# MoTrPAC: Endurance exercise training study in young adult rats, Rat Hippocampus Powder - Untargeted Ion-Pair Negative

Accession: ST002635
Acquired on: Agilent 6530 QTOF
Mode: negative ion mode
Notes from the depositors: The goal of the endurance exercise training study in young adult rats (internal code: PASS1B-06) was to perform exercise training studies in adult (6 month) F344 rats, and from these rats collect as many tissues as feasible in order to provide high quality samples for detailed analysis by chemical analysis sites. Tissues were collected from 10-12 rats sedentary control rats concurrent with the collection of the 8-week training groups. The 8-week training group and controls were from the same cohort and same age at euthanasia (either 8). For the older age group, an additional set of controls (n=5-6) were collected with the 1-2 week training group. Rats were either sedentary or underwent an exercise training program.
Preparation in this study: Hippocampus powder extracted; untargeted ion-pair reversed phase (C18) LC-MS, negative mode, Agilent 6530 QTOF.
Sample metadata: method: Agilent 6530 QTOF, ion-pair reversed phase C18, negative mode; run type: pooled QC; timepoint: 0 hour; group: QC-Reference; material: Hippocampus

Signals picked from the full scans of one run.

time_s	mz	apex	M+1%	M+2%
639	571.854	1.3e3	-	-
639	225.927	1.2e3	-	-
639	316.921	1.0e3	-	-
639	686.144	9.8e2	-	-
640	911.764	2.1e3	-	-
640	741.810	1.9e3	-	-
640	996.742	1.5e3	-	-
641	976.086	1.5e3	-	-
641	1057.153	9.4e2	-	-
641	828.115	7.8e2	52	-
642	1036.173	7.7e2	-	-
643	991.210	2.1e3	50	-
643	1013.189	1.2e3	59	-
644	786.153	1.0e3	-	-
644	891.105	9.9e2	53	-
644	1035.172	7.3e2	-	-
647	505.989	1.3e3	-	-
649	527.969	1.0e3	-	-
649	417.119	9.9e2	-	-
650	982.021	9.3e2	-	-
653	1040.039	7.4e2	-	-
667	469.029	9.1e2	-	-
671	459.194	1.1e3	-	-
672	178.977	2.4e3	-	-
672	99.927	8.7e2	-	-
672	150.999	7.3e2	-	-
673	194.989	2.4e3	-	-
673	84.991	1.8e3	-	-
673	130.993	1.5e3	-	-
673	241.011	1.4e3	-	-
674	443.182	1.9e3	26	-
674	131.945	1.6e3	-	-
675	1146.069	9.5e2	54	-
675	377.189	9.4e2	-	-
676	100.934	1.9e3	-	-
676	1137.119	1.8e3	60	-
676	1159.102	1.6e3	46	-
676	377.192	9.6e2	-	-
676	209.008	8.0e2	-	-
676	1127.092	7.7e2	-	-
677	112.986	2.4e3	-	-
677	1124.085	1.3e3	73	-
678	1115.138	2.8e3	50	25
678	395.149	1.5e3	-	-
678	209.004	1.2e3	-	-
681	826.786	2.9e3	-	-
681	788.088	2.7e3	43	22
681	571.853	2.6e3	-	-
681	996.743	2.5e3	-	-
681	115.921	2.4e3	-	-
681	1065.004	1.4e3	-	-
681	873.067	1.3e3	-	-
682	1081.717	2.5e3	-	-
682	656.832	2.2e3	-	-
682	895.048	2.1e3	31	-
682	486.875	1.9e3	-	-
682	226.995	1.8e3	-	-
682	1149.982	1.3e3	-	-
682	810.073	1.1e3	35	-
682	1122.997	9.0e2	-	-
683	911.764	2.8e3	-	-
683	316.921	1.8e3	-	-
683	128.950	1.5e3	-	-
683	161.914	1.4e3	-	-
683	868.062	1.0e3	-	-
683	982.020	8.5e2	-	-
684	1038.018	1.2e3	-	-
685	953.039	1.2e3	30	-
686	259.001	1.1e3	-	-
688	808.117	2.4e3	36	-
688	830.097	1.2e3	-	-
690	919.023	2.1e3	34	-
691	59.015	2.8e3	-	-
691	402.299	2.6e3	-	-
691	967.058	1.1e3	-	-
691	882.080	9.5e2	-	-
691	1137.011	9.3e2	-	-
691	797.103	8.8e2	-	-
691	369.239	7.9e2	-	-
692	399.323	2.3e3	43	-
692	377.190	9.6e2	-	-
692	1052.032	9.2e2	-	-
693	116.928	1.5e3	-	-
693	339.302	1.4e3	-	-
695	712.123	1.1e3	-	-
697	143.991	7.9e2	-	-
698	99.926	8.5e2	-	-
699	477.184	2.2e3	-	-
700	168.990	1.9e3	-	-
702	133.923	7.8e2	-	-
702	276.991	7.2e2	-	-
703	131.945	1.2e3	-	-
709	259.001	1.1e3	-	-
709	116.928	9.3e2	-	-
710	554.006	7.4e2	-	-
712	357.313	1.6e3	-	-
712	551.031	8.6e2	-	-
714	340.304	1.7e3	-	-
715	485.334	1.5e3	-	-
716	180.990	1.1e3	-	-
